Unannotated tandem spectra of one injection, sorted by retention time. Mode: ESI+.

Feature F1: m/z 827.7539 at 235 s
(129.1024 100)
(226.1190 27)
(102.0568 25)
(356.1538 17)
(106.0490 16)
(547.9977 16)
(327.2096 15)
(185.0915 14)
(329.1794 14)
(531.7631 14)
(315.1899 14)
(213.0991 14)
(414.9152 14)
(244.1569 14)
(470.2419 14)
(640.8784 14)
(813.4161 13)
(369.1795 13)
(526.8925 13)
(755.0751 13)
(776.3731 13)
(345.1288 13)
(493.1063 13)
(184.1529 12)
(313.1393 12)
(169.1448 12)
(585.7943 12)
(159.0783 12)
(188.0719 12)
(264.9224 12)
(603.9116 12)
(700.3666 12)
(236.1723 12)
(309.1478 12)
(499.2577 12)
(589.3552 12)

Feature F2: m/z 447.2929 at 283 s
(447.2942 100)
(209.1134 15)
(269.1158 13)
(229.2887 13)
(255.9881 13)
(249.8396 12)
(149.0220 11)
(293.1954 10)
(195.1542 9)
(256.9272 9)
(256.1217 9)
(281.1066 9)
(258.9353 8)
(110.9485 8)
(163.1239 8)
(321.0220 8)
(445.2726 8)
(207.0174 8)
(276.2254 8)
(431.1953 8)
(190.9534 8)
(319.1584 8)
(340.2163 8)
(263.0942 7)
(313.2061 7)
(213.9444 7)
(316.8649 7)
(184.0697 7)
(325.1918 7)
(277.1049 6)
(144.9563 6)
(189.0080 6)
(241.9287 5)
(381.8833 5)
(443.7094 4)
(365.1534 4)

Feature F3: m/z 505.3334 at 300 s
(505.3352 100)
(288.1693 20)
(88.0789 19)
(315.1192 15)
(328.9341 15)
(356.0712 14)
(441.1838 14)
(327.9938 13)
(311.1199 13)
(263.1587 12)
(409.1974 12)
(303.8176 12)
(409.1411 12)
(290.1501 11)
(269.9839 11)
(354.9393 11)
(400.2755 11)
(403.8468 11)
(341.1628 11)
(268.0146 10)
(433.0588 10)
(335.1971 10)
(353.0992 10)
(171.0399 10)
(368.9617 10)
(70.8805 10)
(272.1209 10)
(378.3449 10)
(392.8139 10)
(435.2250 10)
(214.1654 9)
(277.8565 9)
(307.8397 9)
(411.0089 9)
(264.0494 9)
(472.7344 9)

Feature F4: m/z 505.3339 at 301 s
(505.3319 100)
(289.0946 17)
(151.0745 14)
(214.0809 13)
(236.2119 13)
(335.0077 13)
(373.1813 13)
(339.1500 12)
(335.1606 12)
(229.0809 12)
(415.1944 12)
(474.3564 12)
(159.1196 11)
(356.8968 11)
(309.0930 10)
(241.1038 10)
(369.1907 10)
(267.0976 10)
(285.1100 10)
(286.8884 10)
(391.0271 10)
(278.9908 9)
(337.1979 9)
(375.0230 9)
(271.1609 9)
(344.0916 9)
(235.0585 9)
(258.9416 9)
(319.2008 9)
(129.1025 9)
(465.1366 9)
(176.9207 8)
(215.1468 8)
(321.0717 8)
(135.1318 8)
(362.9382 8)

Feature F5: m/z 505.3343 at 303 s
(505.3344 100)
(360.0320 20)
(403.0363 14)
(357.1974 13)
(247.0822 13)
(121.0995 12)
(283.0764 12)
(431.2035 12)
(181.0240 12)
(379.1844 12)
(383.2207 12)
(299.9735 12)
(459.2138 12)
(293.1069 11)
(165.0183 11)
(194.9877 11)
(290.8413 11)
(303.9493 11)
(399.4368 11)
(361.2135 10)
(388.9898 9)
(360.2508 9)
(273.0727 9)
(319.7944 9)
(324.7582 9)
(353.8578 9)
(297.0508 8)
(346.9776 8)
(250.9247 8)
(502.0463 8)
(291.0889 7)
(244.8438 6)
(305.1045 5)
(406.2472 5)

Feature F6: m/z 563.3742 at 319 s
(563.3774 100)
(490.2727 13)
(237.1232 12)
(454.9424 12)
(469.1063 11)
(216.1012 11)
(98.9882 10)
(158.9140 10)
(338.2281 10)
(129.1183 10)
(184.0803 10)
(387.2117 10)
(295.0327 10)
(435.8803 10)
(118.9196 10)
(229.0748 10)
(368.0114 10)
(457.0479 10)
(323.1051 9)
(561.7871 9)
(258.1233 8)
(328.9267 8)
(480.0186 8)
(354.2130 8)
(390.0410 8)
(298.0828 8)
(317.1903 8)
(401.0193 8)
(460.8081 8)
(483.2950 8)
(405.0984 7)
(451.8990 7)
(360.0393 7)
(458.1407 7)
(346.0782 7)
(347.0737 7)

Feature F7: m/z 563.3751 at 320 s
(563.3758 100)
(261.0857 10)
(257.0862 10)
(430.7448 10)
(349.0835 9)
(388.2095 9)
(318.9307 8)
(261.9215 8)
(250.9498 8)
(263.9425 8)
(201.1447 7)
(326.0378 7)
(184.0424 7)
(288.9692 7)
(324.1598 7)
(407.9271 7)
(100.9238 7)
(493.1639 7)
(413.0702 6)
(224.9923 6)
(290.9087 6)
(368.8886 6)
(468.9767 6)
(254.9552 6)
(312.8856 6)
(458.8980 6)
(209.1189 6)
(525.0361 6)
(304.8749 6)
(495.5948 6)
(551.3010 5)
(383.7301 5)
(393.8107 5)
(419.1769 5)
(306.9227 5)
(328.8615 5)

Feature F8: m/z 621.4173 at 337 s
(621.4171 100)
(527.3027 17)
(449.8350 16)
(104.1078 15)
(194.0144 13)
(143.0978 13)
(152.0558 13)
(237.8584 13)
(493.0759 13)
(141.0672 12)
(453.0533 12)
(496.9724 12)
(168.0065 11)
(348.2671 11)
(147.1110 11)
(507.2348 11)
(310.3067 11)
(372.9048 11)
(468.9685 11)
(449.9530 11)
(466.9861 11)
(490.2286 11)
(167.0236 10)
(131.0840 10)
(207.0287 10)
(343.9662 10)
(431.0917 10)
(257.0322 10)
(483.1900 10)
(293.2054 10)
(546.7415 10)
(485.2809 10)
(391.2196 9)
(412.2064 9)
(509.0810 9)
(604.0186 9)

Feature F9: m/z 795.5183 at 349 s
(409.2542 100)
(410.2620 22)
(232.9573 13)
(360.0432 11)
(119.0346 11)
(167.0006 11)
(465.0766 11)
(628.1447 10)
(129.1025 10)
(409.1168 10)
(512.3245 9)
(359.2101 9)
(658.0918 9)
(589.7120 9)
(333.2128 9)
(570.2288 9)
(491.2019 9)
(406.0948 8)
(699.0306 8)
(508.6014 8)
(259.9598 8)
(411.2614 8)
(412.1177 8)
(550.8769 8)
(616.9456 8)
(620.7781 8)
(405.2340 7)
(322.2054 7)
(330.9886 7)
(373.7652 7)
(503.1156 7)
(609.9446 7)
(629.0334 7)
(706.8411 7)
(640.7471 7)
(115.0966 7)

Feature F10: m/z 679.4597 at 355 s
(679.4581 100)
(521.1724 16)
(385.0363 15)
(373.1277 14)
(118.0931 14)
(500.2619 14)
(391.1806 13)
(273.0826 13)
(251.2019 13)
(524.0763 13)
(654.2375 13)
(164.9162 12)
(431.0958 12)
(567.0058 12)
(81.0679 12)
(270.1048 12)
(377.0121 12)
(248.9010 12)
(307.1147 12)
(430.0939 12)
(523.1575 12)
(501.6768 12)
(286.1012 11)
(611.0205 11)
(345.0475 11)
(363.9047 11)
(437.0018 10)
(584.1356 10)
(389.1585 10)
(459.2053 10)
(573.1664 10)
(349.9871 10)
(552.3058 10)
(657.0574 10)
(474.2787 9)
(504.9010 9)

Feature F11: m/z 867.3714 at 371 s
(453.1665 100)
(454.1694 23)
(455.1677 13)
(437.2005 5)
(454.2310 4)
(100.0610 3)
(361.2095 3)
(336.0599 3)
(135.0140 3)
(464.2837 2)
(235.1194 2)
(478.0347 2)
(865.5263 2)
(422.9217 2)
(769.3817 2)
(379.3699 2)
(452.2836 2)
(127.0866 2)
(354.0782 2)
(456.9671 2)

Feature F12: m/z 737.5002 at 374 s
(737.4973 100)
(184.0730 36)
(437.1891 20)
(370.2112 10)
(162.0390 10)
(284.9926 10)
(136.0090 9)
(369.2010 9)
(119.0845 9)
(367.1760 9)
(451.0038 9)
(110.0770 8)
(340.9462 8)
(703.3996 8)
(309.0440 7)
(423.2175 7)
(437.2343 7)
(453.1538 7)
(473.1146 7)
(387.2571 7)
(396.3280 7)
(563.8716 7)
(353.1923 7)
(407.1250 7)
(369.1938 7)
(722.2666 7)
(735.5753 7)
(390.1471 7)
(501.1780 7)
(557.2732 7)
(425.2552 7)
(455.1630 7)
(247.0790 6)
(551.3062 6)
(611.9591 6)
(625.2983 6)

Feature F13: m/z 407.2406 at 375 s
(407.2356 100)
(405.2300 14)
(326.0956 14)
(152.9519 13)
(317.0665 13)
(298.0417 13)
(333.2310 12)
(247.0790 12)
(147.9561 12)
(287.2016 12)
(225.9474 11)
(295.9759 11)
(267.0652 11)
(189.0080 10)
(203.9939 10)
(218.0342 10)
(209.0559 10)
(363.1655 10)
(218.9775 10)
(144.9754 9)
(145.0975 9)
(237.1355 9)
(369.1335 9)
(221.1064 9)
(199.0304 8)
(361.9732 8)
(389.2267 8)
(107.0861 8)
(351.1780 8)
(149.0947 8)
(155.9857 8)
(298.1549 8)
(357.7761 8)
(245.0366 7)
(322.2054 7)
(369.1827 7)

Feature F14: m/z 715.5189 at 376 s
(407.2391 100)
(475.1707 18)
(285.1028 16)
(440.2239 16)
(357.2048 15)
(115.0753 14)
(184.0723 14)
(102.0574 14)
(171.1081 13)
(234.1786 13)
(333.1759 13)
(232.8905 13)
(335.2234 13)
(267.0489 12)
(117.0885 12)
(367.1692 12)
(441.2004 12)
(442.1028 12)
(293.2107 12)
(319.9827 12)
(352.0316 11)
(390.1628 11)
(401.2048 11)
(350.1581 11)
(666.0453 11)
(331.1948 10)
(590.7455 10)
(628.9771 10)
(233.1667 10)
(408.2408 10)
(465.2138 10)
(630.4586 10)
(334.1969 10)
(441.9899 10)
(461.1880 10)
(541.3494 10)

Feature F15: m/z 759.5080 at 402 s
(391.2426 100)
(184.0718 67)
(392.2459 28)
(184.0372 19)
(415.2170 15)
(619.6149 14)
(159.0970 13)
(681.4263 13)
(219.1805 13)
(644.9406 13)
(448.8703 13)
(325.1595 12)
(540.2401 12)
(681.0994 12)
(220.0790 12)
(496.3347 12)
(390.2493 12)
(441.7267 11)
(599.1385 11)
(407.2053 11)
(555.1122 11)
(453.1594 11)
(467.1023 11)
(703.0571 11)
(192.0068 11)
(331.1767 11)
(356.1875 11)
(698.4948 11)
(589.5866 10)
(393.2749 10)
(499.1509 10)
(429.8547 10)
(275.0010 10)
(398.9800 9)
(476.3111 9)
(585.1640 9)

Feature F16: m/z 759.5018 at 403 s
(391.2449 100)
(184.0741 18)
(86.1033 12)
(390.2886 11)
(191.0110 11)
(281.9838 10)
(136.9217 10)
(177.7944 10)
(391.1216 10)
(566.0642 10)
(742.0278 10)
(323.0302 10)
(467.2055 9)
(548.2768 9)
(429.1133 9)
(434.3049 9)
(539.1272 9)
(349.1731 9)
(337.1251 8)
(130.9999 8)
(391.1585 8)
(392.2473 8)
(468.9430 8)
(641.3816 8)
(757.3872 8)
(373.2698 8)
(598.1755 8)
(550.9797 8)
(260.0464 7)
(394.8534 7)
(489.1996 7)
(679.4507 7)
(619.1895 7)
(744.4556 7)
(335.1352 7)
(391.8571 7)

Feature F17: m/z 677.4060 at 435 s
(349.2341 100)
(184.0729 74)
(350.2409 21)
(675.3815 19)
(209.1163 16)
(327.1987 16)
(380.2458 15)
(390.2101 15)
(510.9310 14)
(119.0542 14)
(155.0042 14)
(309.0582 13)
(406.2753 13)
(195.1820 13)
(290.9566 13)
(231.8695 12)
(276.8667 12)
(205.2594 12)
(264.0301 12)
(317.1445 12)
(385.1797 12)
(577.1901 12)
(617.7214 12)
(516.3190 12)
(317.2137 12)
(343.2224 12)
(383.2675 12)
(397.1874 12)
(433.2989 12)
(483.1249 11)
(149.0244 11)
(193.9064 11)
(229.1322 11)
(276.8336 11)
(51.9462 11)
(381.3047 11)

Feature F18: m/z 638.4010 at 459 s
(184.0746 100)
(638.3981 23)
(185.0731 16)
(90.9052 13)
(247.8920 12)
(86.0977 12)
(318.9771 11)
(411.7747 11)
(341.3001 10)
(335.2552 10)
(616.3236 10)
(425.8497 10)
(590.0499 10)
(86.1125 9)
(375.2501 9)
(386.1798 9)
(82.9762 9)
(367.1920 9)
(371.2407 9)
(459.1795 8)
(470.2350 8)
(551.0121 8)
(184.1289 8)
(349.2249 8)
(389.2328 8)
(495.3784 8)
(506.3444 8)
(457.2094 8)
(499.7104 8)
(357.2649 8)
(621.3730 8)
(313.2165 8)
(391.6602 8)
(496.4010 8)
(618.3980 8)
(178.1655 7)

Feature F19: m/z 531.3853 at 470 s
(531.3861 100)
(164.9289 12)
(189.0163 12)
(473.0630 10)
(496.8088 9)
(143.0171 9)
(403.0643 9)
(233.0757 9)
(245.0398 8)
(108.9330 8)
(121.0623 8)
(232.0390 8)
(107.0882 8)
(292.8994 8)
(514.3065 8)
(470.3991 7)
(317.1622 7)
(301.2212 6)
(389.1703 6)
(431.2036 6)
(128.0972 6)
(473.3181 6)
(477.3095 6)
(265.1812 6)
(180.9010 6)
(325.2133 6)
(178.0755 5)
(497.3584 5)
(206.9717 5)
(320.1927 5)
(499.5997 4)
(497.3097 4)

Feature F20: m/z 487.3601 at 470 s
(487.3603 100)
(175.0932 11)
(426.2234 11)
(319.0625 10)
(130.0847 10)
(319.2365 10)
(252.0470 10)
(134.0181 10)
(351.1707 9)
(469.5545 9)
(95.0859 9)
(182.1679 8)
(485.3427 8)
(185.0121 7)
(403.2679 7)
(413.2607 7)
(340.2053 7)
(164.9264 7)
(177.0900 7)
(199.1483 7)
(261.0186 7)
(301.0797 6)
(369.2291 6)
(244.0016 6)
(285.9667 6)
(154.0923 5)
(419.3323 5)
(196.0884 5)
(463.9715 5)
(351.2415 5)
(479.3355 4)

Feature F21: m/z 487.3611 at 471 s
(487.3604 100)
(121.1039 10)
(371.1607 9)
(213.1660 9)
(208.9124 9)
(256.2587 8)
(235.8273 8)
(484.2705 8)
(166.0747 7)
(224.0217 7)
(172.9561 7)
(219.0100 7)
(269.1322 7)
(327.1701 6)
(415.1745 6)
(485.3385 6)
(339.2235 6)
(464.7170 5)
(149.0002 5)
(427.2132 5)
(469.3523 5)
(449.1865 5)
(365.1611 5)
(417.1331 5)
(184.0994 5)
(373.2662 5)
(352.2669 4)
(433.2991 4)
(343.2333 4)
(429.2617 4)
(185.0041 3)

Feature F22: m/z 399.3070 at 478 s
(399.3106 100)
(129.0227 12)
(347.1291 11)
(236.1263 11)
(221.1092 11)
(343.2181 10)
(352.3633 10)
(109.1031 9)
(245.1889 9)
(279.9011 9)
(184.0749 8)
(374.1033 8)
(131.0863 7)
(221.9524 7)
(396.4544 6)
(295.2136 6)

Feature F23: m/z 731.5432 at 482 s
(184.0732 100)
(377.2690 33)
(378.2655 6)
(184.0372 6)
(534.1215 5)
(109.1052 5)
(315.1861 5)
(379.2707 5)
(240.9186 5)
(683.2953 5)
(185.0789 4)
(242.9593 4)
(222.8923 4)
(345.1322 4)
(383.1349 4)
(421.2473 4)
(491.0785 4)
(200.8489 4)
(675.3580 4)
(355.2276 4)
(467.3127 4)
(297.2459 4)
(270.1242 4)
(621.4865 4)
(376.0206 4)
(379.3158 4)
(575.1522 4)
(124.9978 3)
(213.0903 3)
(339.2744 3)
(496.3345 3)
(543.4928 3)
(86.0959 3)
(587.5513 3)
(400.4781 3)
(464.3095 3)

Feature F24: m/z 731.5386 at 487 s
(377.2655 100)
(184.0728 37)
(378.2711 33)
(379.2711 7)
(633.4376 5)
(374.7659 4)
(377.1928 3)
(115.8549 3)
(308.2859 3)
(184.0397 3)
(377.1649 3)
(147.9487 3)
(261.0407 3)
(171.0006 2)
(162.1527 2)
(421.2375 2)
(686.4524 2)
(380.7656 2)
(133.0944 2)
(374.2710 2)
(377.3945 2)
(391.3570 2)
(299.0821 2)
(608.5407 2)

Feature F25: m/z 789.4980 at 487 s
(184.0738 100)
(377.2693 36)
(435.2215 21)
(436.2357 19)
(437.1947 16)
(603.5331 15)
(535.1644 14)
(186.1356 14)
(343.2584 13)
(343.8479 13)
(177.0527 13)
(225.1533 13)
(337.2670 13)
(393.0222 13)
(319.2645 12)
(371.2174 12)
(506.3663 12)
(341.3129 11)
(379.2768 11)
(437.9366 11)
(633.5212 11)
(186.1003 11)
(319.0017 11)
(378.2684 11)
(438.2211 11)
(605.5531 11)
(354.3062 11)
(613.4937 11)
(623.3704 11)
(729.3832 11)
(787.5957 11)
(667.4869 11)
(249.1547 10)
(280.2669 10)
(437.2358 10)
(349.2023 10)

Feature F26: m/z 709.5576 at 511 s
(353.2653 100)
(379.2811 94)
(380.2829 38)
(354.2641 29)
(184.0751 15)
(540.9152 11)
(409.2498 11)
(135.0072 11)
(334.2371 10)
(109.1053 10)
(707.5096 10)
(378.3335 10)
(383.3610 10)
(451.0463 10)
(327.2276 9)
(558.3958 9)
(135.1191 9)
(707.5554 9)
(393.9180 8)
(332.9773 8)
(291.0144 8)
(565.3221 8)
(73.9711 8)
(683.4467 8)
(648.3936 8)
(146.9810 7)
(265.1490 7)
(356.1989 7)
(391.2397 7)
(370.8965 7)
(379.3451 7)
(157.0652 7)
(357.1612 7)
(273.1287 7)
(341.2548 7)
(226.1003 7)

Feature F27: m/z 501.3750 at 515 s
(501.3754 100)
(427.3896 20)
(291.1566 12)
(457.2903 12)
(285.2310 11)
(265.1067 11)
(103.0337 11)
(140.0657 11)
(211.0235 11)
(345.9305 10)
(441.3383 10)
(224.1049 10)
(333.2564 10)
(406.2311 10)
(453.2398 9)
(491.8014 9)
(276.0106 9)
(460.2495 9)
(499.2608 8)
(184.0723 8)
(425.2594 8)
(374.2343 8)
(288.0917 7)
(499.1198 7)
(242.9439 7)
(184.9039 7)
(287.7274 6)
(177.0503 6)
(468.3275 6)
(453.1594 6)
(198.9435 5)
(265.1909 5)
(226.7582 5)
(495.2194 4)

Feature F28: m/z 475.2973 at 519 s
(251.0464 100)
(307.1097 92)
(363.1727 46)
(252.0482 31)
(147.1145 23)
(308.1111 17)
(86.0978 16)
(252.1038 16)
(269.0528 16)
(473.3450 16)
(203.0949 14)
(163.1061 13)
(207.2377 13)
(338.7842 13)
(472.3353 13)
(337.2696 12)
(169.0233 12)
(207.1290 12)
(134.1078 11)
(146.0425 11)
(377.1588 11)
(337.1945 11)
(307.6933 10)
(308.2026 10)
(147.9586 9)
(239.0557 9)
(273.2107 9)
(91.8820 9)
(184.0750 9)
(419.2399 9)
(471.3222 9)
(270.0656 9)
(306.7351 8)
(334.1570 8)
(364.1760 8)
(244.9589 8)

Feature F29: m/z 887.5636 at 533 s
(627.5417 100)
(184.0740 34)
(628.5390 33)
(832.5858 25)
(629.5400 23)
(341.3010 21)
(372.1187 21)
(283.0130 21)
(267.2701 19)
(184.0984 18)
(201.1789 18)
(270.7423 16)
(627.6472 15)
(630.5739 15)
(135.1204 14)
(684.5176 14)
(686.4589 14)
(241.1873 14)
(251.9429 14)
(267.1986 14)
(315.1900 14)
(337.2384 13)
(450.8901 13)
(452.8550 13)
(355.0294 12)
(628.6237 12)
(506.3539 12)
(581.4005 12)
(203.1841 12)
(221.1923 12)
(261.0316 11)
(156.9880 11)
(483.3523 11)
(687.4772 11)
(431.2986 11)
(470.8694 11)

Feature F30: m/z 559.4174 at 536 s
(559.4172 100)
(82.0751 11)
(370.4524 9)
(358.1711 9)
(291.1940 8)
(151.0087 7)
(339.2856 7)
(112.8958 7)
(311.1585 7)
(163.1188 6)
(91.0550 6)
(320.1820 6)
(145.1024 6)
(464.3569 6)
(457.2862 6)
(500.2752 6)
(155.0859 5)
(207.0178 5)
(557.4142 5)
(443.2698 5)
(556.4101 5)
(225.0433 5)
(515.3303 4)
(245.0741 4)
(283.2671 4)
(456.9929 3)
(462.4057 3)
(242.8541 3)

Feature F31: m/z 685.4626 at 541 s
(685.4607 100)
(317.2073 18)
(682.4361 9)
(335.2166 8)
(409.2056 8)
(392.2430 7)
(227.1266 7)
(139.1169 7)
(149.1361 7)
(90.9754 7)
(683.4369 7)
(391.2462 7)
(439.3363 7)
(373.2635 7)
(600.9794 7)
(389.2309 6)
(275.1198 6)
(489.3493 6)
(427.2007 6)
(318.2145 6)
(93.0671 6)
(374.2268 6)
(396.1502 6)
(525.2785 5)
(527.3718 5)
(348.2675 5)
(413.2689 5)
(547.3557 5)
(355.2166 5)
(385.1807 5)
(301.2156 5)
(373.2336 5)
(409.2900 5)
(184.0724 5)
(273.1122 5)
(367.2456 5)

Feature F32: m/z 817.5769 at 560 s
(184.0737 100)
(185.0732 13)
(186.0783 12)
(815.5406 12)
(798.5616 10)
(184.1006 8)
(133.1130 7)
(523.3669 7)
(812.5945 6)
(517.3541 6)
(675.5034 6)
(95.0829 6)
(158.9668 6)
(204.0679 6)
(341.3063 6)
(342.3143 6)
(755.4633 6)
(321.2430 6)
(323.1805 6)
(448.3275 6)
(813.6488 6)
(255.1779 5)
(175.1301 5)
(802.5394 5)
(814.5637 5)
(136.9171 5)
(533.3735 5)
(782.1555 5)
(98.1082 5)
(146.9810 5)
(251.1705 5)
(658.5056 5)
(310.2266 5)
(660.5220 5)
(630.4891 5)
(649.5280 5)

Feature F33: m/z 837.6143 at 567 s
(184.0729 100)
(653.5474 21)
(395.3199 11)
(173.0764 10)
(774.4941 9)
(833.5726 9)
(837.6116 9)
(650.5199 9)
(777.4373 9)
(342.8207 9)
(524.3860 9)
(116.0692 8)
(295.2926 8)
(814.9648 8)
(107.0862 8)
(697.6682 8)
(146.9834 8)
(501.8640 7)
(808.0055 7)
(282.1810 7)
(265.2008 7)
(268.0018 7)
(341.3044 7)
(145.0905 7)
(777.5789 7)
(115.9644 7)
(133.0993 7)
(446.7169 7)
(542.7383 7)
(651.5814 7)
(779.4061 7)
(811.5352 7)
(179.1275 7)
(657.7814 7)
(204.9605 6)
(652.5560 6)

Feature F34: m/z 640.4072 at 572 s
(640.4083 100)
(200.1150 39)
(203.1256 31)
(261.1689 30)
(189.1312 21)
(256.1505 20)
(258.1627 20)
(117.0929 19)
(132.1058 19)
(115.0780 19)
(275.2014 19)
(162.9184 18)
(152.0757 18)
(229.1397 18)
(457.2780 18)
(200.1511 17)
(181.9454 17)
(624.3598 17)
(87.0441 16)
(385.3096 16)
(477.3722 16)
(283.6890 15)
(441.3177 15)
(313.1988 15)
(320.2000 15)
(371.2335 15)
(483.2563 15)
(99.0793 15)
(319.2149 14)
(353.7908 14)
(413.9563 14)
(359.2029 14)
(417.2375 14)
(409.2178 13)
(607.5665 13)
(637.9382 13)

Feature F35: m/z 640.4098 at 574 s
(640.4081 100)
(87.0442 23)
(279.1805 18)
(284.8132 17)
(203.1273 15)
(115.0755 15)
(479.3925 13)
(309.2053 13)
(230.1445 12)
(320.2143 12)
(239.1512 12)
(532.6532 11)
(287.1852 11)
(293.2161 11)
(242.8481 11)
(117.0887 10)
(637.9183 10)
(200.1206 10)
(316.6989 10)
(354.3333 10)
(538.3296 10)
(636.4280 10)
(289.1930 10)
(443.1698 10)
(471.1759 10)
(234.1786 9)
(335.2156 9)
(637.3160 9)
(173.1131 9)
(221.1333 9)
(249.1490 9)
(475.2623 9)
(638.6265 9)
(361.8262 9)

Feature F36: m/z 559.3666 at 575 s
(557.3925 100)
(285.8088 77)
(129.0258 69)
(543.0530 62)
(237.1111 61)
(313.2660 61)
(526.6370 59)
(337.2821 57)
(261.1183 56)
(468.5041 56)
(162.9082 52)
(145.0880 51)
(518.0505 48)
(556.3260 48)
(434.2180 47)
(269.8631 46)
(515.3394 46)
(556.2604 45)
(260.1459 44)
(488.3516 44)
(446.6916 43)
(487.3022 43)
(557.2736 43)
(384.2917 42)
(556.5312 42)
(527.3625 40)
(265.3302 39)
(293.1819 39)
(539.2473 39)
(518.9785 35)
(107.9663 34)
(251.1263 33)
(324.2999 33)
(440.8500 33)
(492.9882 33)
(377.2670 31)

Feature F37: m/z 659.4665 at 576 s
(659.4669 100)
(495.2682 78)
(607.3919 51)
(551.3267 34)
(136.0624 15)
(139.0794 15)
(269.1713 14)
(331.1805 13)
(495.3008 13)
(227.1386 13)
(300.9832 13)
(140.0634 13)
(529.9083 12)
(184.0670 12)
(107.0553 12)
(363.0672 12)
(439.2074 12)
(99.1188 12)
(135.0049 11)
(156.0380 11)
(184.0886 11)
(157.0951 11)
(305.2261 11)
(555.2810 11)
(217.8818 11)
(551.4139 11)
(613.4799 11)
(530.3385 10)
(564.3536 10)
(175.1353 10)
(205.0914 10)
(285.0129 10)
(312.2957 10)
(203.1270 10)
(533.0383 9)
(608.4044 9)

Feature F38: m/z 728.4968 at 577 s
(685.4356 100)
(686.4378 80)
(184.0727 28)
(688.4484 16)
(687.4473 14)
(728.4938 11)
(117.0923 10)
(186.1226 8)
(233.1762 7)
(206.1376 6)
(385.1753 6)
(87.0467 6)
(293.2058 6)
(460.8001 5)
(254.2135 5)
(371.3408 5)
(362.2875 5)
(627.3934 5)
(666.4360 5)
(233.9124 5)
(686.5321 5)
(409.8453 5)
(682.4962 5)
(369.3821 5)
(177.1116 5)
(705.9808 5)
(190.8985 4)
(258.1620 4)
(176.1312 4)
(244.1602 4)
(586.7476 4)
(464.7171 4)
(589.4665 4)
(686.1131 4)
(725.5620 4)
(314.2591 4)

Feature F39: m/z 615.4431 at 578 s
(615.4402 100)
(538.2740 20)
(398.3849 16)
(158.0159 15)
(109.0680 15)
(338.9125 15)
(117.0349 14)
(317.2013 14)
(335.2737 14)
(310.3002 13)
(471.3268 12)
(121.0515 12)
(454.8413 12)
(474.2184 11)
(611.9305 11)
(612.8748 11)
(241.1102 10)
(312.3017 10)
(612.3939 10)
(612.9240 10)
(133.0878 10)
(355.3441 9)
(327.8465 9)
(479.2792 9)
(571.4880 9)
(472.3631 8)
(226.9530 8)
(449.3256 8)
(613.4064 8)
(613.3276 8)
(267.0557 7)
(357.1451 7)
(573.4619 7)
(387.2357 6)
(313.2696 6)
(438.5035 6)

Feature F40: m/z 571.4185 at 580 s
(571.4183 100)
(450.9787 15)
(519.8301 14)
(568.5690 14)
(568.3794 13)
(569.3608 13)
(345.1768 12)
(117.9614 12)
(178.1285 12)
(269.1908 12)
(227.1236 12)
(311.2987 11)
(240.2312 11)
(533.0015 11)
(282.3111 11)
(158.9718 10)
(89.0593 10)
(378.9987 10)
(569.2944 10)
(333.1949 10)
(401.1829 9)
(284.2924 9)
(235.0434 9)
(313.2698 9)
(95.0839 9)
(191.9050 9)
(399.1866 9)
(284.2747 9)
(425.3333 8)
(500.7467 8)
(525.2784 8)
(531.0391 8)
(339.2820 8)
(505.4596 8)
(508.7542 8)
(536.8635 8)

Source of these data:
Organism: Mus musculus
Instrument: maXis
Study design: Metabolomes of organs from germ-free and specific pathogen free female mice were profiled to see how the microbiota shapes the chemistry of many body sites. Tissues were extracted with ethanol-water or methanol-water, with blanks and pooled mixes included.
Preparation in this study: Tissue and swab extracts in ethanol-water (9:1) or methanol-water (1:1) with sulfa drug internal standards; reverse phase C18 LC-MS, ESI positive, maXis impact HD QTOF.
Sex: female
Genotype: specific pathogen free
Method: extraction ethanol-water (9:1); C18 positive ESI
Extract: ethanol-water (9:1)
Health: healthy
Project: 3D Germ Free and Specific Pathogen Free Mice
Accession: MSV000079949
